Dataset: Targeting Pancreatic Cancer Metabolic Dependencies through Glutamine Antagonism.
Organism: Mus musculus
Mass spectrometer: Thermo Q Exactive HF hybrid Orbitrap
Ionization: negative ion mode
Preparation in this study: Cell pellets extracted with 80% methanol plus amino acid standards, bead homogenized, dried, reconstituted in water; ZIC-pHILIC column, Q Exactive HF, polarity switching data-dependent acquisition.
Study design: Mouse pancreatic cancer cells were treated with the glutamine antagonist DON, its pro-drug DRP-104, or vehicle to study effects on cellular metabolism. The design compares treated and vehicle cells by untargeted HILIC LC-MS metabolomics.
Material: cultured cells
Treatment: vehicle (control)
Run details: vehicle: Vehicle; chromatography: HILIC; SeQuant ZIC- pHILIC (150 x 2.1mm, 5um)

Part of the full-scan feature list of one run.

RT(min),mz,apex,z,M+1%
21.91,94.9915,1.6e5,-,-
21.91,94.9960,1.2e5,-,-
21.93,128.0349,4.4e4,-,-
21.93,156.9432,3.4e4,-,-
21.95,128.0359,3.4e4,-,-
21.95,93.0176,3.2e4,-,-
21.97,114.9350,1.8e5,-,-
21.97,91.0369,4.6e4,-,-
21.97,167.0568,2.9e4,-,-
22.00,94.9627,1.2e5,-,-
22.00,172.9164,6.1e4,-,-
22.00,121.9193,2.8e4,-,-
22.04,94.9915,1.8e5,-,-
22.04,206.0460,4.1e4,-,-
22.04,166.0140,3.1e4,-,-
22.13,172.9151,5.5e4,-,-
22.13,91.0364,4.8e4,-,-
22.13,91.0049,4.1e4,-,-
22.13,121.9201,2.7e4,-,-
22.15,158.9430,4.1e4,-,-
22.15,93.0176,3.8e4,-,-
22.15,121.9210,2.6e4,-,-
22.18,174.9539,1.4e5,-,-
22.20,139.0059,1.4e5,-,-
22.20,170.0200,3.2e4,-,-
22.22,76.9811,3.2e4,-,-
22.22,134.8641,2.7e4,-,-
22.22,121.9193,2.6e4,-,-
22.25,172.9986,6.3e4,-,-
22.25,91.0368,4.8e4,-,-
22.25,158.9434,4.4e4,-,-
22.25,166.0919,3.1e4,-,-
22.25,233.9234,3.0e4,-,-
22.27,91.0055,4.9e4,-,-
22.29,127.9833,4.8e4,-,-
22.29,111.0075,3.2e4,-,-
22.29,78.9657,3.1e4,-,-
22.29,166.0154,3.0e4,-,-
22.31,155.9458,6.5e4,1,10
22.31,157.1223,2.7e4,-,-
22.36,94.9625,1.1e5,-,-
22.38,172.9974,5.7e4,-,-
22.38,91.0363,4.6e4,-,-
22.40,172.9154,6.2e4,-,-
22.40,127.9825,4.6e4,-,-
22.43,154.9110,2.9e4,-,-
22.45,250.9469,2.7e4,-,-
22.47,169.0974,7.2e4,-,-
22.47,167.0568,2.8e4,-,-
22.50,114.9350,1.8e5,-,-
22.50,94.9966,1.0e5,-,-
22.50,156.9429,4.3e4,-,-
22.54,94.9960,1.2e5,-,-
22.63,194.9391,5.1e4,-,-
22.63,170.0201,2.8e4,-,-
22.63,154.9822,2.7e4,-,-
22.68,77.9685,4.4e4,-,-
22.68,93.0176,4.3e4,-,-
22.70,166.0927,3.0e4,-,-
22.75,158.9431,3.5e4,-,-
22.77,94.9628,1.1e5,-,-
22.77,91.0056,4.5e4,-,-
22.79,172.9166,6.0e4,-,-
22.82,167.0565,3.1e4,-,-
22.86,121.9167,2.7e4,-,-
22.88,139.0058,9.7e4,-,-
22.88,172.9155,6.2e4,-,-
22.88,91.0050,5.0e4,-,-
22.88,158.9432,3.9e4,-,-
22.88,76.9566,3.1e4,-,-
22.97,96.9761,1.4e5,-,-
22.99,139.0059,9.5e4,-,-
22.99,156.9435,3.1e4,-,-
23.02,328.9241,4.6e4,-,-
23.02,132.8666,4.3e4,-,-
23.02,158.9430,3.8e4,-,-
23.02,121.9144,2.9e4,-,-
23.02,170.0199,2.9e4,-,-
23.04,114.9350,1.8e5,-,-
23.06,94.9962,1.2e5,-,-
23.06,172.9984,6.1e4,-,-
23.06,91.0368,4.9e4,-,-
23.06,166.0918,3.2e4,-,-
23.06,76.9811,3.1e4,-,-
23.08,205.8315,7.2e4,-,-
23.11,139.0058,9.7e4,-,-
23.11,155.9460,5.5e4,-,-
23.11,170.0199,3.7e4,-,-
23.11,196.9279,2.6e4,-,-
23.20,172.9993,4.6e4,-,-
23.20,128.0359,2.9e4,-,-
23.20,121.9168,2.7e4,-,-
23.22,174.9463,2.8e4,-,-
23.24,406.9011,6.1e4,-,-
23.24,166.0143,3.1e4,-,-
23.24,134.8643,2.8e4,-,-
23.27,158.9431,3.8e4,-,-
23.27,121.9160,2.7e4,-,-
23.29,114.9350,1.6e5,-,-
23.31,94.9626,1.2e5,-,-
23.31,91.0051,5.2e4,-,-
23.31,93.0176,4.5e4,-,-
23.33,237.1236,6.4e4,-,-
23.36,134.8643,2.7e4,-,-
23.38,174.9465,2.7e4,-,-
23.40,121.9168,2.6e4,-,-
23.42,139.0059,1.1e5,-,-
23.45,165.0186,6.6e4,-,-
23.45,121.0282,4.4e4,-,-
23.45,121.9175,2.6e4,-,-
23.49,170.0199,3.0e4,-,-
23.52,158.9431,4.8e4,-,-
23.54,254.9183,2.7e4,-,-
23.56,94.9626,1.2e5,-,-
23.56,94.9967,8.0e4,-,-
23.59,114.9350,1.8e5,-,-
23.59,172.9165,5.4e4,-,-
23.59,128.0357,3.6e4,-,-
23.59,204.9123,3.3e4,-,-
23.61,314.8850,3.6e4,-,-
23.68,94.9961,1.2e5,-,-
23.68,224.9150,7.2e4,-,-
23.72,91.0370,4.3e4,-,-
23.77,172.9990,4.3e4,-,-
23.77,204.9125,3.0e4,-,-
23.77,166.0930,2.7e4,-,-
23.77,76.9813,2.7e4,-,-
23.79,167.0567,3.2e4,-,-
23.81,312.0103,3.7e4,-,-
23.81,158.9434,3.2e4,-,-
23.81,121.9203,2.8e4,-,-
23.83,179.0554,2.7e4,-,-
23.90,94.9962,1.1e5,-,-
23.92,139.0059,6.5e4,-,-
23.92,155.9461,3.9e4,-,-
23.97,169.0974,7.1e4,-,-
23.97,310.8767,3.0e4,-,-
24.02,121.9177,2.8e4,-,-
24.04,244.9049,4.6e4,-,-
24.06,146.9651,3.2e4,-,-
24.13,94.9630,9.6e4,-,-
24.13,350.8691,3.0e4,-,-
24.13,155.9462,2.9e4,-,-
24.17,165.0186,3.7e4,-,-
24.17,172.9991,3.2e4,-,-
24.17,166.0929,2.9e4,-,-
24.22,264.9076,4.4e4,-,-
24.22,304.9000,3.5e4,-,-
24.22,172.9163,3.3e4,-,-
24.22,127.9831,3.1e4,-,-
24.24,94.9626,1.0e5,-,-
24.24,370.8716,3.4e4,-,-
24.27,167.0572,3.2e4,-,-
24.27,168.0494,2.7e4,-,-
24.29,135.9697,5.6e4,-,-
24.29,146.9647,2.7e4,-,-
24.33,94.9628,9.0e4,-,-
24.33,94.9967,6.8e4,-,-
24.33,436.8431,3.0e4,-,-
24.33,408.8531,2.6e4,-,-
24.36,384.8746,3.4e4,-,-
24.36,121.9198,2.8e4,-,-
24.40,114.9350,1.8e5,-,-
24.40,93.0002,1.5e5,-,-
24.40,94.9625,8.3e4,-,-
24.43,94.9963,8.1e4,-,-
24.45,162.9975,7.7e4,-,-
24.45,91.0370,5.1e4,-,-
24.48,114.9349,1.6e5,-,-
24.50,91.0050,5.9e4,-,-
24.50,127.8960,3.6e4,-,-
24.50,179.0551,3.5e4,-,-
24.52,126.9036,1.0e5,-,-
24.57,78.0169,1.3e5,-,-
24.57,487.6718,9.4e4,-,-
24.57,224.9150,4.4e4,-,-
24.57,185.0121,2.9e4,-,-
24.60,157.1220,4.8e4,-,-
24.60,204.9124,3.5e4,-,-
24.64,215.8371,7.7e4,-,-
24.64,121.9428,4.0e4,-,-
24.67,78.0040,1.4e5,-,-
24.67,256.9260,9.9e4,-,-
24.69,78.0495,1.5e5,-,-
24.69,140.9472,1.3e5,-,-
24.69,161.9508,9.4e4,-,-
24.69,384.8748,9.2e4,-,-
24.69,77.9917,8.3e4,-,-
24.69,228.1813,7.5e4,-,-
24.69,101.9875,6.9e4,-,-
24.73,121.9220,1.5e5,-,-
24.73,507.0376,1.3e5,-,-
24.73,166.9951,1.2e5,-,-
24.73,78.0432,1.2e5,-,-
24.73,121.8873,1.1e5,-,-
24.73,183.9828,1.0e5,-,-
24.73,162.9901,9.5e4,-,-
24.73,78.0124,9.0e4,-,-
24.73,78.0356,8.6e4,-,-
24.73,121.8489,7.8e4,-,-
24.73,408.8529,7.7e4,-,-
24.73,77.9810,6.7e4,-,-
24.73,362.8899,6.5e4,-,-
24.73,79.9976,4.9e4,-,-
24.76,78.0316,1.9e5,-,-
24.76,78.0034,1.8e5,-,-
24.76,121.9600,1.8e5,-,-
24.76,121.8720,1.6e5,-,-
24.76,758.7501,1.6e5,-,-
24.76,389.8753,1.5e5,-,-
24.76,78.0415,1.5e5,-,-
24.76,121.9268,1.4e5,-,-
24.76,378.8848,1.4e5,-,-
24.76,303.9082,1.4e5,-,-
24.76,121.9109,1.1e5,-,-
24.76,487.4838,1.1e5,-,-
24.76,121.8889,1.1e5,-,-
24.76,121.9445,1.1e5,-,-
24.76,121.9321,1.0e5,-,-
24.76,301.5022,1.0e5,-,-
24.76,116.9331,9.0e4,-,-
24.76,78.0244,8.9e4,-,-
24.76,93.7538,8.8e4,-,-
24.76,93.7530,8.8e4,-,-
24.76,134.9716,8.6e4,-,-
24.76,78.0719,8.2e4,-,-
24.76,78.0342,8.2e4,-,-
24.76,78.0103,8.2e4,-,-
24.76,78.0114,7.4e4,-,-
24.76,507.3326,6.0e4,-,-
24.76,102.9886,5.5e4,-,-
24.79,141.0070,1.8e5,-,-
24.79,686.2749,1.2e5,2,71
24.79,78.0321,1.2e5,-,-
24.79,719.2582,1.1e5,2,96
24.79,77.9927,1.1e5,-,-
24.79,78.0181,1.1e5,-,-
24.79,78.0352,1.1e5,-,-
24.79,121.9007,1.0e5,-,-
24.79,165.9721,8.9e4,-,-
24.79,78.0093,8.9e4,-,-
24.79,121.9478,8.7e4,-,-
24.79,78.0067,8.1e4,-,-
24.79,802.7376,7.6e4,-,-
24.79,78.0022,7.4e4,-,-
24.79,161.9748,7.1e4,-,-
24.79,87.2581,6.7e4,-,-
24.79,77.9876,6.6e4,-,-
24.79,205.9650,6.6e4,-,-
24.79,203.0040,6.2e4,-,-
24.79,121.8278,6.1e4,-,-
24.79,78.0610,5.4e4,-,-
24.79,122.0058,5.2e4,-,-
24.83,666.2765,1.7e5,2,95
24.83,190.9539,1.7e5,-,-
24.83,121.9253,1.6e5,-,-
24.83,586.8158,1.6e5,-,-
24.83,78.0129,1.4e5,-,-
24.83,844.7172,1.4e5,-,-
24.83,527.3286,1.4e5,-,-
24.83,654.7852,1.3e5,-,-
24.83,93.7507,1.2e5,-,-
24.83,121.9282,1.2e5,-,-
24.83,78.0421,1.2e5,-,-
24.83,487.8440,1.1e5,-,-
24.83,296.9188,1.0e5,-,-
24.83,82.9723,1.0e5,-,-
24.83,78.0188,9.2e4,-,-
24.83,612.5210,9.2e4,-,-
24.83,613.0697,8.6e4,-,-
24.83,78.0728,7.6e4,-,-
24.83,104.9336,6.4e4,-,-
24.83,590.8142,5.9e4,-,-
24.83,547.0550,4.8e4,-,-
24.86,580.3109,1.9e5,2,82
24.86,78.0305,1.7e5,-,-
24.86,121.9429,1.7e5,-,-
24.86,78.0336,1.6e5,-,-
24.86,78.0196,1.6e5,-,-
24.86,121.9299,1.5e5,-,-
24.86,121.9013,1.3e5,-,-
24.86,121.9341,1.3e5,-,-
24.86,121.9571,1.3e5,-,-
24.86,121.8736,1.1e5,-,-
24.86,241.9212,1.1e5,-,-
24.86,683.4360,1.0e5,-,-
24.86,78.0471,1.0e5,-,-
24.86,78.0458,9.8e4,-,-
24.86,864.7141,9.6e4,-,-
24.86,121.9512,6.4e4,-,-
24.86,220.9175,6.2e4,-,-
24.86,121.8519,5.8e4,-,-
24.86,120.9710,5.6e4,-,-
24.86,162.9304,4.6e4,-,-
24.88,100.0001,1.6e5,-,-
24.88,78.0327,1.3e5,-,-
24.88,77.9933,1.1e5,-,-
24.88,286.8890,1.0e5,-,-
24.88,121.9494,1.0e5,-,-
24.88,78.0446,9.9e4,-,-
24.88,506.6213,9.8e4,-,-
24.88,520.8432,9.0e4,-,-
24.88,216.7407,8.6e4,-,-
24.88,78.0436,8.5e4,-,-
24.88,121.9357,8.4e4,-,-
24.88,229.6842,7.1e4,-,-
24.88,313.0135,5.8e4,-,-
24.88,546.5931,5.5e4,-,-
24.88,77.9820,4.9e4,-,-
24.92,162.4683,1.7e5,-,-
24.92,163.4516,1.6e5,-,-
24.92,166.9170,1.2e5,-,-
24.92,162.8843,1.0e5,-,-
24.92,333.4517,9.1e4,-,-
24.92,601.8037,8.0e4,-,-
24.92,293.7100,8.0e4,-,-
24.92,336.3491,7.3e4,-,-
24.92,398.9767,7.0e4,-,-
24.92,296.1039,5.2e4,-,-
24.94,185.9751,1.7e5,-,-
24.94,228.1146,1.3e5,-,-
24.94,229.7521,1.2e5,-,-
24.94,162.5087,9.4e4,-,-
24.94,225.9679,9.4e4,-,-
24.94,206.8945,9.2e4,-,-
24.94,163.4111,9.2e4,-,-
24.94,121.8501,6.7e4,-,-
24.94,122.6446,6.4e4,-,-
24.97,78.0047,1.1e5,-,-
24.97,78.0505,1.0e5,-,-
24.97,228.8898,7.4e4,-,-
24.97,80.0234,6.2e4,-,-
24.97,208.9532,5.6e4,-,-
24.99,78.0505,1.2e5,-,-
24.99,227.8776,8.1e4,-,-
24.99,87.2588,4.1e4,-,-
24.99,124.0001,4.1e4,-,-
25.01,206.0459,5.1e4,-,-
25.01,402.8815,4.6e4,-,-
25.01,227.2011,3.7e4,-,-
25.01,266.9284,3.6e4,-,-
25.01,178.9329,3.6e4,-,-
25.03,140.9474,1.3e5,-,-
25.03,440.6960,1.2e5,-,-
25.03,78.0051,8.2e4,-,-
25.03,416.8413,5.5e4,-,-
25.03,78.0728,4.2e4,-,-
25.03,105.2289,2.6e4,-,-
25.05,125.8984,5.5e4,-,-
25.07,91.0050,6.5e4,-,-
25.07,94.9624,6.2e4,-,-
25.07,204.9121,5.8e4,-,-
25.07,121.9499,4.1e4,-,-
25.07,180.9252,3.5e4,-,-
25.07,611.1675,3.2e4,-,-
25.09,78.0389,1.4e5,-,-
25.09,95.9787,8.7e4,-,-
25.09,244.9048,8.4e4,-,-
25.09,121.9626,6.7e4,-,-
25.09,93.7519,3.2e4,-,-
25.11,141.0077,1.3e5,-,-
25.11,166.9182,4.4e4,-,-
25.11,200.9561,4.0e4,-,-
25.11,134.9721,3.7e4,-,-
25.11,80.0236,3.1e4,-,-
25.11,79.9978,2.7e4,-,-
25.14,487.6801,7.6e4,-,-
25.16,121.9199,1.5e5,-,-
25.16,121.8973,1.2e5,-,-
25.16,78.0510,4.8e4,-,-
25.16,78.0515,4.2e4,-,-
25.16,121.8750,3.8e4,-,-
25.16,179.0550,3.0e4,-,-
25.16,167.0568,3.0e4,-,-
25.18,94.9964,6.5e4,-,-
25.18,121.9640,3.2e4,-,-
25.24,101.0030,1.2e5,-,-
25.24,94.9960,7.3e4,-,-
25.24,91.0364,6.3e4,-,-
25.24,116.9334,4.6e4,-,-
25.24,114.9005,2.9e4,-,-
25.26,127.8960,2.8e4,-,-
25.28,157.1223,2.9e4,-,-
25.30,94.9629,7.3e4,-,-
25.30,91.0054,5.9e4,-,-
25.30,135.9696,4.4e4,-,-
25.35,101.0023,4.5e4,-,-
25.37,126.9036,1.1e5,-,-
25.37,91.0364,5.6e4,-,-
25.39,114.9351,1.7e5,-,-
25.39,125.8987,1.2e5,-,-
25.46,94.9626,8.3e4,-,-
25.46,91.0051,5.6e4,-,-
25.46,156.9074,4.6e4,-,-
25.48,135.9699,6.0e4,-,-
25.48,179.0554,2.9e4,-,-
25.51,194.9051,6.0e4,-,-
25.51,384.8744,2.7e4,-,-
25.53,126.9038,1.3e5,-,-
25.53,93.0176,4.9e4,-,-
